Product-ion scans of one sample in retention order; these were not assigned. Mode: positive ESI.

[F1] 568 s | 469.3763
104.9722 (40), 135.1189 (11), 137.1360 (8), 149.1311 (6), 158.1040 (7), 175.1519 (7), 187.1448 (6), 189.1652 (6), 199.1495 (6), 213.2344 (8), 287.1713 (100), 288.1768 (22), 291.1817 (7), 352.3660 (6), 410.3983 (7), 411.4160 (6), 467.3988 (13), 469.3747 (43)

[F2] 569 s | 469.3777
96.0877 (5), 104.9732 (22), 109.1047 (7), 121.0973 (7), 137.1354 (5), 145.0997 (5), 149.1428 (5), 151.1472 (5), 161.1266 (6), 203.0666 (5), 208.1691 (5), 217.2015 (6), 236.2126 (5), 277.2168 (5), 287.1748 (100), 288.1812 (18), 354.3618 (6), 469.3738 (55)

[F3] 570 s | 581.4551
95.0885 (4), 109.1036 (5), 123.1194 (4), 137.1331 (4), 155.1449 (5), 173.1155 (3), 279.2296 (5), 281.2477 (4), 296.3380 (3), 300.3279 (4), 301.2142 (100), 302.2132 (18), 303.2284 (29), 304.2295 (5), 578.6601 (10), 579.5054 (4), 579.6603 (9), 581.4638 (4)

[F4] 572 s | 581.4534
95.0893 (4), 137.1316 (4), 163.1513 (4), 264.2696 (7), 265.2517 (6), 282.2820 (11), 282.3122 (4), 300.2920 (5), 300.3254 (4), 301.2133 (100), 302.2163 (29), 303.2275 (26), 304.2337 (5), 318.2972 (5), 564.5375 (7), 578.5704 (3), 578.6508 (7), 579.6642 (9)

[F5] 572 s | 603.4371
149.0973 (2), 187.1479 (2), 279.2295 (2), 280.2323 (3), 319.2231 (9), 323.1949 (70), 324.2030 (12), 325.2113 (100), 326.2155 (25), 327.0797 (5), 327.2216 (2), 383.1394 (16), 439.2036 (32), 495.2678 (49), 551.3317 (15), 601.4631 (3), 601.5402 (2)

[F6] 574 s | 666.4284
323.1884 (3), 325.2096 (3), 383.1361 (11), 384.1389 (5), 439.2029 (41), 440.2095 (7), 495.2652 (100), 496.2666 (33), 497.2740 (5), 551.3268 (45), 552.3294 (22), 553.3434 (3), 607.3865 (16), 608.3948 (15), 622.0372 (2), 629.3738 (56), 663.7161 (4), 664.7281 (3)

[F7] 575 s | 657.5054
204.0317 (4), 204.9887 (5), 214.1221 (3), 221.1754 (3), 321.2373 (20), 322.2108 (3), 322.2439 (4), 323.2092 (6), 337.1782 (14), 337.2739 (5), 338.2759 (4), 360.2451 (3), 377.2658 (8), 379.2580 (4), 491.4523 (3), 615.3890 (8), 655.5903 (4), 657.5076 (100)

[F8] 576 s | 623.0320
267.9362 (6), 287.9462 (6), 289.9432 (7), 331.9534 (19), 351.9590 (9), 393.9718 (23), 413.9734 (13), 415.9713 (14), 455.9854 (19), 457.9837 (6), 475.9938 (16), 477.9873 (40), 478.9872 (6), 540.0059 (94), 541.0159 (13), 558.0159 (47), 620.7048 (45), 623.0330 (100)

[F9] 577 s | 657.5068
98.0723 (2), 151.1153 (1), 173.0183 (1), 222.9712 (1), 227.1278 (2), 275.1726 (1), 319.2218 (2), 321.2414 (12), 337.1774 (7), 337.2699 (5), 338.1780 (3), 341.1931 (2), 369.3352 (1), 377.2697 (5), 378.2699 (2), 387.2951 (2), 487.4544 (2), 657.5063 (100)

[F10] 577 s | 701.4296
121.1001 (2), 140.1128 (2), 224.0602 (1), 243.8869 (1), 275.1027 (1), 279.2344 (1), 303.2329 (2), 364.1740 (1), 421.3206 (1), 497.2811 (1), 589.3352 (2), 631.4954 (4), 632.4893 (1), 637.4710 (9), 645.3677 (2), 698.6566 (1), 699.5179 (1), 701.4269 (100)

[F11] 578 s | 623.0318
287.9469 (8), 289.9402 (8), 331.9500 (13), 351.9569 (8), 373.9614 (8), 393.9711 (28), 395.9706 (6), 413.9781 (17), 415.9697 (19), 455.9881 (23), 457.9845 (13), 475.9929 (30), 477.9887 (36), 540.0065 (100), 541.0099 (16), 558.0167 (32), 620.7060 (52), 623.0321 (92)

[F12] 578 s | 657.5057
135.1200 (4), 172.1330 (4), 319.2208 (5), 331.2570 (4), 375.2438 (4), 463.3351 (4), 586.5179 (3), 655.5443 (4), 657.5117 (100)

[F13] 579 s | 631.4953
362.1881 (4), 418.2477 (22), 419.2507 (4), 474.3127 (100), 475.3171 (30), 476.3144 (5), 530.3759 (55), 531.3787 (31), 532.3740 (4), 586.4373 (33), 587.4406 (21), 588.4498 (3)

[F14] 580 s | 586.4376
282.1611 (2), 306.1256 (4), 362.1870 (17), 363.1917 (3), 418.2486 (48), 419.2522 (13), 474.3114 (100), 475.3150 (31), 476.3182 (4), 530.3749 (29), 531.3775 (11), 586.4361 (7)

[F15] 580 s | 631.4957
362.1892 (4), 418.2497 (20), 419.2520 (5), 474.3115 (100), 475.3154 (31), 476.3199 (5), 530.3753 (71), 531.3782 (24), 532.3804 (4), 586.4372 (40), 587.4398 (17), 588.4371 (3)

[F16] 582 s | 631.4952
324.2113 (3), 362.1883 (9), 418.2495 (24), 419.2567 (6), 474.3135 (100), 475.3152 (34), 476.3219 (5), 530.3754 (62), 531.3776 (26), 532.3898 (4), 586.4398 (30), 587.4428 (16), 588.4485 (4), 629.5508 (2)

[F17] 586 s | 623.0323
274.9306 (4), 287.9476 (5), 291.9397 (7), 331.9557 (8), 351.9569 (6), 352.9406 (5), 393.9703 (15), 413.9769 (8), 415.9741 (13), 455.9843 (13), 457.9865 (6), 475.9943 (26), 477.9892 (33), 540.0047 (76), 541.0114 (12), 558.0187 (24), 620.7047 (32), 623.0320 (100)

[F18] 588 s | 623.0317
245.9383 (6), 287.9503 (7), 331.9543 (11), 351.9604 (10), 353.9602 (6), 393.9710 (21), 413.9754 (21), 415.9738 (15), 455.9848 (19), 457.9827 (6), 475.9929 (19), 477.9899 (35), 478.9826 (8), 540.0060 (100), 541.0079 (14), 558.0157 (28), 620.7053 (47), 623.0330 (90)

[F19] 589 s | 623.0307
290.9297 (8), 300.3255 (7), 327.2235 (6), 331.9543 (17), 339.1877 (7), 351.9618 (9), 393.9720 (21), 395.9630 (6), 413.9775 (11), 415.9688 (22), 455.9865 (24), 475.9951 (23), 477.9883 (40), 540.0052 (100), 541.0155 (6), 558.0187 (34), 620.7070 (51), 623.0312 (90)

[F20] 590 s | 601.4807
115.0871 (3), 136.0600 (3), 181.0654 (3), 182.9876 (3), 199.0953 (2), 236.1618 (2), 280.0525 (3), 306.2810 (4), 314.2703 (2), 317.1610 (4), 317.2082 (41), 318.2078 (8), 488.3815 (2), 501.4218 (3), 535.4252 (3), 559.4160 (3), 599.5508 (5), 601.4803 (100)

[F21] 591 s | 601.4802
159.1216 (4), 179.1821 (5), 182.1767 (5), 192.1532 (5), 221.1476 (5), 270.1162 (4), 287.1744 (6), 306.2387 (5), 306.2910 (5), 309.1932 (5), 317.2075 (40), 318.2107 (15), 323.1886 (5), 330.3448 (5), 345.2476 (4), 349.3503 (5), 599.5368 (9), 601.4760 (100)

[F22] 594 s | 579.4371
191.1443 (3), 268.2953 (3), 270.3094 (3), 284.3291 (3), 300.3280 (11), 301.2119 (52), 302.2168 (9), 323.1942 (100), 324.1984 (26), 324.3621 (5), 338.3755 (4), 539.4265 (2), 576.6524 (3), 577.6437 (4), 579.4337 (3)

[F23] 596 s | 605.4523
279.2332 (2), 296.3259 (3), 323.1955 (100), 323.3282 (3), 324.2009 (19), 325.1992 (6), 327.2279 (79), 328.2310 (17), 329.2403 (3), 352.3919 (4)

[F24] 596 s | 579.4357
173.1321 (4), 209.1224 (5), 279.2327 (3), 296.3291 (3), 300.3195 (18), 301.2104 (81), 302.2095 (15), 312.3758 (4), 323.1962 (100), 324.2000 (24), 324.3842 (4), 326.3436 (6), 536.4032 (4), 537.3742 (3), 537.4086 (5), 539.4198 (4), 577.4891 (4), 577.6451 (4)

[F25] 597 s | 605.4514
107.0441 (3), 140.0719 (3), 209.1156 (5), 267.2719 (8), 268.2741 (5), 282.3112 (5), 284.2940 (4), 296.3296 (7), 321.2376 (5), 323.1487 (3), 323.1953 (100), 323.3261 (6), 324.1987 (24), 327.2272 (89), 328.2307 (21), 352.4004 (6), 353.3869 (4), 603.5157 (6)

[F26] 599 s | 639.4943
95.0859 (4), 101.0746 (3), 109.1078 (4), 124.0847 (2), 137.1396 (3), 138.0956 (2), 288.2759 (3), 296.3275 (4), 301.3212 (3), 307.2479 (3), 323.1901 (3), 353.1534 (2), 356.3860 (6), 384.1467 (2), 523.2995 (2), 636.6307 (3), 636.6988 (8), 639.4932 (100)

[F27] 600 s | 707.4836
325.2103 (3), 439.2029 (3), 495.2614 (5), 551.3243 (4), 607.3787 (2), 639.4968 (100), 640.4984 (39), 641.5038 (11), 669.4355 (4)

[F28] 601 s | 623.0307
204.9741 (9), 269.9367 (10), 274.9334 (7), 287.9486 (6), 331.9521 (12), 351.9649 (13), 393.9727 (22), 413.9821 (12), 415.9712 (20), 455.9850 (16), 457.9829 (12), 475.9916 (20), 477.9915 (41), 540.0050 (100), 541.0050 (9), 558.0157 (33), 620.7105 (53), 623.0333 (98)

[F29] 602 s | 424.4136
97.1020 (8), 100.0820 (9), 109.1048 (9), 116.1115 (8), 165.0513 (9), 171.1147 (12), 173.1319 (11), 256.2996 (13), 261.1526 (7), 267.2679 (32), 336.3491 (12), 338.3782 (100), 339.3792 (31), 352.3875 (14), 364.3909 (22), 370.3723 (9), 422.4412 (9), 424.4123 (64)

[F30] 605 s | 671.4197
142.0268 (2), 191.1040 (2), 191.1406 (2), 195.1020 (2), 202.1765 (2), 223.1008 (2), 275.1713 (2), 279.1530 (2), 299.0536 (2), 305.3102 (2), 473.2453 (2), 501.2927 (2), 521.3107 (2), 543.3430 (2), 631.4124 (2), 669.4468 (12), 669.5778 (3), 671.4202 (100)

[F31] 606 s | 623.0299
204.9804 (9), 269.9364 (8), 289.9473 (9), 290.9223 (8), 300.3247 (9), 331.9545 (15), 351.9681 (9), 393.9687 (21), 413.9786 (12), 415.9683 (11), 455.9854 (12), 475.9919 (19), 477.9872 (44), 540.0052 (100), 541.0009 (10), 558.0164 (33), 620.7095 (93), 623.0364 (83)

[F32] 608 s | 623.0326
248.9772 (8), 289.9528 (9), 290.9301 (8), 300.3254 (11), 331.9529 (14), 333.9565 (8), 351.9570 (11), 393.9761 (18), 413.9780 (15), 415.9680 (10), 455.9910 (23), 457.9826 (11), 475.9897 (20), 477.9882 (39), 540.0057 (87), 558.0093 (25), 620.7079 (87), 623.0320 (100)

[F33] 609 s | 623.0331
269.9327 (11), 289.9427 (11), 300.3240 (11), 331.9476 (12), 351.9601 (11), 393.9701 (42), 413.9808 (23), 415.9811 (21), 455.9877 (29), 457.9847 (11), 475.9900 (34), 477.9882 (49), 478.9904 (8), 540.0056 (100), 541.0038 (19), 558.0151 (30), 620.7072 (100), 623.0320 (92)

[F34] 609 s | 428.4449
146.1147 (5), 149.1034 (6), 165.1666 (4), 268.3044 (5), 282.3097 (7), 300.3275 (100), 301.2965 (5), 301.3264 (28), 323.3310 (33), 324.3354 (10), 336.3635 (4), 339.3744 (5), 352.3536 (6), 390.4034 (5), 426.3651 (5), 426.3920 (6), 426.4311 (13), 426.4914 (5)

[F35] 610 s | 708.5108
383.1375 (2), 439.2037 (12), 440.2055 (6), 495.2661 (90), 496.2701 (28), 497.2750 (6), 551.3283 (100), 552.3324 (38), 553.3376 (8), 607.3900 (78), 608.3942 (34), 609.3952 (7), 663.4501 (49), 664.4591 (21), 665.4548 (4)

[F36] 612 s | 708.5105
383.1372 (2), 439.2025 (16), 440.2107 (4), 495.2638 (94), 496.2668 (28), 497.2731 (4), 551.3267 (100), 552.3297 (33), 553.3354 (9), 607.3878 (73), 608.3922 (31), 609.3980 (7), 663.4512 (41), 664.4578 (20), 665.4587 (4)

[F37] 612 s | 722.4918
439.2046 (12), 440.2042 (3), 495.2656 (58), 496.2690 (17), 497.2747 (3), 551.3277 (53), 552.3316 (21), 553.3337 (4), 607.3890 (37), 608.3941 (15), 609.3967 (4), 663.4531 (18), 664.4564 (6), 685.4349 (100), 686.4316 (5)

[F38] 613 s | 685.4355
685.4347 (100)

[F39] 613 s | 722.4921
383.1344 (2), 439.2023 (18), 441.2089 (3), 495.2654 (55), 496.2658 (17), 497.2686 (5), 551.3268 (50), 552.3347 (25), 553.3347 (3), 607.3899 (42), 608.3969 (13), 663.4532 (14), 664.4623 (7), 665.4581 (2), 685.4359 (100), 686.4347 (10)

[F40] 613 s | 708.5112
420.2410 (4), 439.1955 (19), 440.2007 (4), 495.2656 (83), 496.2692 (15), 551.3269 (100), 552.3388 (16), 553.3196 (4), 607.3243 (4), 607.3889 (58), 608.3963 (27), 609.3875 (7), 663.4531 (25), 664.4492 (15), 692.3963 (4)

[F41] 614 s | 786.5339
123.0951 (9), 124.0889 (100), 125.0841 (10), 126.0918 (3), 439.1934 (3), 495.2619 (30), 496.1746 (2), 496.2689 (7), 551.3283 (38), 552.3390 (11), 607.3940 (29), 608.3920 (16), 609.3992 (2), 663.4567 (16), 664.4573 (12), 665.4889 (2)

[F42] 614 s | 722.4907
439.2008 (19), 440.2106 (5), 495.2637 (75), 496.2706 (22), 497.2680 (3), 551.3289 (55), 552.3318 (17), 553.3303 (5), 607.3914 (36), 608.3950 (16), 609.4032 (3), 663.4540 (15), 664.4521 (10), 665.4786 (2), 685.4357 (100), 686.4399 (5)

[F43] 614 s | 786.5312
122.0962 (5), 123.0939 (12), 124.0878 (100), 125.0866 (12), 383.1355 (3), 439.1993 (4), 495.1978 (2), 495.2640 (24), 496.2688 (9), 497.2696 (7), 551.3307 (36), 552.3255 (10), 553.3351 (2), 607.3880 (33), 608.3950 (13), 609.3983 (3), 663.4626 (13), 664.4542 (11)

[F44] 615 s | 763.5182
98.0763 (9), 98.0966 (5), 101.0730 (100), 102.0740 (7), 102.1313 (14), 103.1310 (15), 495.2574 (13), 608.3990 (7), 666.2019 (4)

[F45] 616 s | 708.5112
383.1391 (3), 439.2020 (12), 440.2054 (4), 495.2646 (84), 496.2671 (27), 497.2708 (3), 551.3265 (100), 552.3316 (33), 553.3326 (7), 607.3915 (80), 608.3931 (32), 609.3964 (7), 663.4534 (52), 664.4568 (23), 665.4609 (6)

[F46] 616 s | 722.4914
439.2022 (6), 495.2645 (27), 496.2692 (8), 551.3282 (26), 552.3319 (9), 607.3903 (20), 608.3943 (7), 663.4526 (10), 664.4541 (5), 685.4355 (100), 686.4406 (4)

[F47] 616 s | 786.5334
122.0983 (3), 123.0935 (10), 124.0881 (100), 125.0860 (16), 439.2024 (4), 495.2656 (17), 496.2645 (6), 551.3290 (13), 552.3322 (6), 607.3932 (16), 608.3953 (8), 663.4517 (6), 664.4550 (4), 665.4606 (3)

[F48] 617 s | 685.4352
685.4347 (100)

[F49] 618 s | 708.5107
383.1367 (2), 439.2027 (18), 440.2037 (5), 495.2650 (100), 496.2682 (32), 497.2726 (5), 551.3272 (93), 552.3309 (32), 553.3333 (6), 607.3892 (66), 608.3922 (30), 609.3988 (9), 663.4487 (33), 664.4529 (18), 665.4648 (4)

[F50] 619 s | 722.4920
439.2016 (9), 495.2659 (49), 496.2684 (13), 551.3271 (44), 552.3301 (13), 553.3322 (2), 607.3917 (30), 608.3950 (11), 663.4536 (13), 664.4564 (7), 685.4355 (100), 686.4389 (4)

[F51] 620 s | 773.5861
163.1109 (6), 219.1740 (86), 220.1794 (17), 221.1821 (2), 249.1200 (2), 291.1794 (2), 306.1961 (3), 453.2805 (3), 509.3396 (4), 510.3349 (2), 511.3551 (4), 715.5014 (2), 773.5876 (100)

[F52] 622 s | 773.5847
109.0800 (2), 111.0942 (2), 163.1127 (4), 203.1436 (2), 219.1743 (83), 220.1787 (13), 509.3413 (7), 511.3642 (2), 512.3600 (2), 773.5842 (100)

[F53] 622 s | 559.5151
97.1016 (1), 105.0722 (1), 123.0798 (1), 294.2396 (1), 298.1885 (1), 312.3330 (1), 416.3861 (3), 417.3911 (1), 418.3958 (1), 474.4046 (1), 512.4741 (1), 513.4057 (1), 515.4149 (1), 517.4673 (1), 540.4778 (12), 541.4803 (3), 542.4782 (1), 559.5146 (100)

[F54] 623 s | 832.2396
167.0552 (44), 168.0585 (11), 221.0831 (10), 225.0435 (20), 239.0962 (52), 240.0965 (10), 281.0498 (14), 285.0129 (17), 299.0619 (56), 300.0586 (22), 301.0558 (10), 355.0703 (100), 356.0684 (27), 357.0713 (18), 359.0283 (30), 415.0357 (21), 429.0847 (10), 489.0455 (10)

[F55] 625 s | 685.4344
301.2137 (1), 325.2054 (1), 615.4959 (42), 616.4985 (17), 617.4994 (4), 685.4335 (100)

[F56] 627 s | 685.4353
301.2136 (1), 496.2542 (1), 497.2783 (1), 615.4968 (34), 616.4973 (18), 617.5004 (4), 618.5064 (1), 685.4359 (100)

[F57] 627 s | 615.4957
182.0935 (4), 189.1605 (4), 195.1023 (4), 217.1250 (3), 341.2600 (3), 392.1686 (3), 445.2970 (4), 501.3552 (4), 526.4600 (4), 578.4515 (4), 615.4942 (100)

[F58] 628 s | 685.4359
123.1202 (1), 141.1004 (1), 207.2102 (1), 223.1686 (1), 259.1718 (1), 311.2012 (1), 325.2013 (1), 505.2827 (1), 563.4918 (1), 615.4974 (15), 616.5003 (7), 617.4948 (3), 618.5010 (2), 683.5344 (1), 685.4346 (100)

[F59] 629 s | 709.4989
327.2227 (3), 439.2146 (3), 495.2703 (19), 496.2620 (5), 551.3240 (17), 552.3295 (11), 607.3866 (9), 608.3935 (3), 609.3934 (2), 641.5129 (100), 642.5159 (41), 643.5226 (8), 663.4566 (11), 664.4538 (3), 665.4584 (2)

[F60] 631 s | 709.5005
327.2293 (3), 439.2055 (3), 495.2684 (21), 496.2724 (4), 551.3335 (17), 552.3365 (5), 607.3853 (11), 608.3913 (7), 609.3998 (2), 609.4372 (2), 641.4180 (3), 641.5104 (100), 642.5104 (44), 643.5178 (9), 663.4513 (8), 663.4964 (2), 664.4557 (3), 665.4666 (2)

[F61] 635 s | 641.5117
95.0882 (6), 163.1538 (4), 191.0781 (5), 247.2457 (5), 335.2416 (5), 337.2685 (11), 339.2896 (6), 340.3880 (4), 341.2991 (4), 359.2554 (6), 493.4054 (4), 539.4360 (6), 601.4061 (5), 641.5090 (100)

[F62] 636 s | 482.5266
245.2198 (2), 282.2616 (2), 282.3168 (6), 283.3139 (3), 298.3084 (3), 310.3505 (10), 311.3581 (5), 325.3288 (3), 326.3324 (3), 328.3563 (100), 329.3597 (25), 340.3362 (2), 350.3639 (2), 356.3851 (11), 357.3477 (2), 357.3940 (4), 358.3922 (3), 370.3272 (6)

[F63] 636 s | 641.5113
121.0995 (9), 123.0332 (7), 147.1263 (5), 162.1349 (6), 170.9561 (5), 247.1651 (6), 285.1378 (6), 303.2321 (9), 337.2682 (14), 338.2881 (6), 339.2924 (8), 342.4016 (6), 357.3817 (5), 364.3515 (5), 541.4497 (6), 641.5118 (100)

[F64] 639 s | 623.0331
204.9771 (8), 300.3295 (8), 331.9519 (17), 333.9528 (8), 393.9709 (27), 413.9760 (22), 415.9705 (17), 455.9876 (22), 457.9778 (8), 475.9971 (28), 477.0009 (8), 477.9869 (38), 540.0062 (100), 541.0132 (9), 558.0181 (35), 559.0157 (9), 620.7068 (82), 623.0338 (97)

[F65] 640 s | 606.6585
168.0719 (5), 217.1937 (9), 267.2635 (6), 289.2358 (5), 296.3384 (6), 298.3145 (9), 300.3297 (5), 323.1755 (11), 324.3274 (5), 328.3557 (10), 352.3866 (8), 520.5612 (6), 603.4050 (7), 604.4661 (6), 606.6556 (100)

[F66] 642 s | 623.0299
206.9696 (9), 269.9386 (11), 289.9352 (10), 331.9487 (13), 393.9782 (31), 395.9576 (13), 413.9774 (21), 415.9735 (28), 455.9928 (20), 457.9887 (11), 475.9949 (24), 477.9890 (49), 478.9755 (10), 540.0058 (85), 541.0065 (14), 558.0251 (27), 620.7074 (100), 623.0335 (72)

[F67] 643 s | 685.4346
98.1124 (6), 221.1558 (6), 226.9500 (5), 278.0628 (6), 293.1067 (5), 323.1452 (8), 419.0014 (5), 497.2716 (5), 505.3341 (9), 506.3396 (10), 616.5137 (7), 629.5572 (5), 685.4332 (100)

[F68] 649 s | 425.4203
105.0713 (17), 123.0490 (28), 136.9740 (16), 198.9970 (19), 256.3076 (21), 259.1696 (19), 261.1958 (15), 284.3348 (22), 298.3118 (17), 311.3437 (28), 338.3734 (100), 339.3708 (25), 367.3563 (16), 406.4445 (23), 423.2140 (16)

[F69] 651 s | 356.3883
156.1792 (3), 229.9933 (2), 240.1922 (2), 242.8624 (3), 254.2911 (5), 268.3016 (4), 272.2925 (4), 282.3132 (4), 283.3293 (2), 286.3134 (3), 300.3192 (4), 310.3495 (9), 311.3419 (3), 336.3610 (3), 338.3841 (6), 354.3399 (2), 354.4087 (100), 356.3867 (14)

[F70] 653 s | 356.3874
100.1138 (3), 156.1742 (3), 160.1729 (3), 185.1807 (2), 268.2957 (3), 269.3057 (3), 282.3027 (3), 286.3097 (6), 296.3357 (3), 300.3286 (3), 310.3471 (27), 311.3497 (6), 338.3730 (3), 354.4110 (100), 356.3894 (11)

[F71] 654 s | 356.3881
117.0451 (2), 128.1409 (3), 134.0585 (3), 142.1569 (2), 156.1725 (2), 160.1713 (3), 184.2097 (4), 192.1140 (2), 254.2836 (4), 268.3052 (7), 282.3134 (8), 283.3110 (4), 286.3004 (3), 294.0936 (2), 300.3246 (17), 310.3475 (28), 311.3543 (4), 354.4089 (100)

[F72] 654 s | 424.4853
114.1001 (5), 124.0515 (6), 162.1381 (7), 172.1647 (5), 174.9921 (6), 179.0759 (5), 228.2643 (6), 251.0919 (5), 285.3284 (10), 307.1630 (5), 312.3211 (5), 336.3616 (6), 338.3761 (25), 381.3885 (5), 382.4032 (6), 406.4416 (7), 422.4487 (6), 424.4846 (100)

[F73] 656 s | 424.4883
133.9797 (5), 147.1178 (9), 170.1600 (5), 172.2051 (9), 185.1364 (7), 251.1228 (5), 253.0930 (5), 254.2916 (4), 282.3182 (9), 338.3882 (11), 382.4091 (8), 422.2751 (5), 424.4851 (100)

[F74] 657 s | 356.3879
282.3137 (8), 300.3262 (100), 301.3265 (22), 302.3291 (2), 310.3473 (7), 354.4077 (36), 356.3880 (5)

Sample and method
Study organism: Trachymyrmex septentrionalis
Acquired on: maXis
Study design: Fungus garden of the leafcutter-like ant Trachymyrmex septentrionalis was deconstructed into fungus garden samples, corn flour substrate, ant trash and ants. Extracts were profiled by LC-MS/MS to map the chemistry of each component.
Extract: dichloromethane:methanol 2:1
Method: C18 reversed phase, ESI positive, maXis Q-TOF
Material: corn flour
Dataset: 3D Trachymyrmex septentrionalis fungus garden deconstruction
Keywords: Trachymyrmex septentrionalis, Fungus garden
